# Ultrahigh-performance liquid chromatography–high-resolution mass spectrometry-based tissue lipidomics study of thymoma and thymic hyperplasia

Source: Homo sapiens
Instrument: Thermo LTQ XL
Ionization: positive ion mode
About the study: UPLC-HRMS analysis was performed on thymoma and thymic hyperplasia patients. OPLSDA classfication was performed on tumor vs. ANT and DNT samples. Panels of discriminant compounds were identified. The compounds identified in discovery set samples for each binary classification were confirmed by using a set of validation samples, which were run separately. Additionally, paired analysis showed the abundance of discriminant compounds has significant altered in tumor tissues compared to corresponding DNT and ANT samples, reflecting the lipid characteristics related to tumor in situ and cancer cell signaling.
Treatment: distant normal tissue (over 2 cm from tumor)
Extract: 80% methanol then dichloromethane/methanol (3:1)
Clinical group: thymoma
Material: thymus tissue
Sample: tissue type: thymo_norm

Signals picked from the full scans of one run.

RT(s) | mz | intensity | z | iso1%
460 | 718.609 | 4.0e3 | - | -
461 | 784.641 | 1.1e4 | 1 | 47
461 | 196.815 | 9.5e3 | - | -
461 | 900.551 | 6.6e3 | 1 | 48
461 | 720.589 | 4.0e3 | - | -
462 | 784.650 | 1.2e4 | 1 | 47
462 | 784.527 | 1.1e4 | 1 | 41
462 | 785.555 | 9.0e3 | - | -
462 | 784.665 | 7.9e3 | 1 | 47
462 | 784.485 | 5.2e3 | - | -
462 | 784.683 | 4.8e3 | - | -
463 | 763.529 | 2.5e4 | - | -
463 | 150.112 | 5.9e3 | - | -
463 | 112.075 | 4.8e3 | - | -
464 | 575.476 | 4.3e3 | - | -
464 | 716.548 | 4.0e3 | - | -
465 | 682.538 | 1.3e4 | 1 | 55
465 | 544.455 | 9.2e3 | - | -
465 | 719.529 | 6.1e3 | - | -
465 | 172.133 | 5.7e3 | - | -
465 | 731.603 | 4.7e3 | - | -
465 | 794.761 | 4.1e3 | - | -
465 | 749.614 | 4.0e3 | 1 | 49
465 | 275.277 | 3.9e3 | - | -
466 | 762.527 | 7.2e4 | - | -
466 | 710.570 | 2.5e4 | 1 | 42
467 | 100.075 | 4.0e3 | - | -
468 | 251.143 | 8.4e3 | - | -
469 | 838.557 | 6.0e4 | 1 | 43
469 | 857.598 | 6.0e3 | - | -
469 | 764.532 | 5.4e3 | - | -
469 | 374.362 | 3.9e3 | - | -
470 | 692.557 | 2.2e4 | 1 | 41
470 | 908.618 | 1.1e4 | 1 | 45
470 | 516.424 | 8.7e3 | - | -
470 | 632.606 | 4.0e3 | - | -
471 | 880.589 | 7.3e4 | 1 | 39
471 | 212.149 | 5.6e3 | - | -
472 | 184.180 | 1.6e4 | - | -
472 | 141.113 | 1.0e4 | - | -
472 | 840.562 | 7.0e3 | - | -
472 | 823.599 | 5.5e3 | - | -
473 | 558.507 | 5.4e3 | 1 | 42
474 | 318.299 | 4.1e3 | - | -
475 | 822.597 | 1.4e4 | - | -
475 | 530.345 | 1.3e4 | - | -
475 | 743.603 | 7.5e3 | - | -
475 | 198.692 | 5.7e3 | - | -
475 | 634.538 | 4.7e3 | 1 | 54
476 | 638.213 | 2.7e4 | 1 | 46
476 | 614.176 | 2.0e4 | 1 | 11
476 | 125.107 | 1.7e4 | - | -
476 | 615.175 | 5.8e3 | - | -
477 | 750.541 | 2.4e4 | 1 | 34
477 | 384.934 | 6.5e3 | - | -
477 | 801.616 | 5.7e3 | - | -
477 | 776.556 | 5.6e3 | 1 | 46
477 | 132.138 | 3.8e3 | - | -
477 | 807.633 | 3.8e3 | - | -
478 | 111.091 | 5.4e4 | - | -
478 | 130.158 | 1.5e4 | - | -
480 | 115.122 | 6.8e4 | - | -
480 | 886.628 | 1.4e4 | 1 | 57
481 | 800.613 | 1.2e4 | - | -
481 | 151.096 | 6.0e3 | - | -
482 | 837.616 | 1.2e4 | - | -
483 | 572.254 | 4.3e3 | - | -
484 | 502.291 | 3.3e4 | 1 | 20
484 | 660.638 | 1.3e4 | 1 | 52
484 | 196.817 | 6.7e3 | - | -
484 | 167.154 | 4.3e3 | - | -
485 | 718.572 | 2.7e4 | 1 | 44
485 | 358.367 | 1.7e4 | - | -
485 | 742.571 | 1.3e4 | 1 | 52
485 | 167.012 | 9.4e3 | - | -
485 | 221.060 | 5.3e3 | - | -
486 | 274.274 | 2.8e4 | - | -
486 | 821.621 | 8.6e3 | - | -
486 | 556.491 | 8.6e3 | - | -
486 | 156.149 | 4.6e3 | - | -
486 | 205.085 | 3.8e3 | - | -
487 | 584.523 | 2.9e4 | 1 | 28
487 | 794.575 | 6.6e3 | 1 | 47
487 | 875.530 | 6.6e3 | 1 | 56
487 | 385.349 | 4.6e3 | - | -
487 | 788.508 | 3.8e3 | 1 | 59
488 | 139.122 | 2.4e4 | - | -
488 | 103.130 | 1.6e4 | - | -
488 | 794.630 | 6.6e3 | 1 | 52
488 | 810.522 | 5.0e3 | 1 | 58
489 | 782.568 | 7.1e4 | 1 | 36
489 | 833.598 | 9.6e3 | - | -
490 | 436.341 | 5.2e4 | 1 | 20
490 | 304.299 | 4.4e3 | - | -
490 | 359.370 | 4.3e3 | - | -
490 | 523.598 | 4.2e3 | - | -
490 | 531.349 | 4.1e3 | - | -
491 | 429.404 | 7.7e4 | 1 | 16
492 | 600.518 | 1.7e4 | 1 | 37
492 | 157.133 | 8.8e3 | - | -
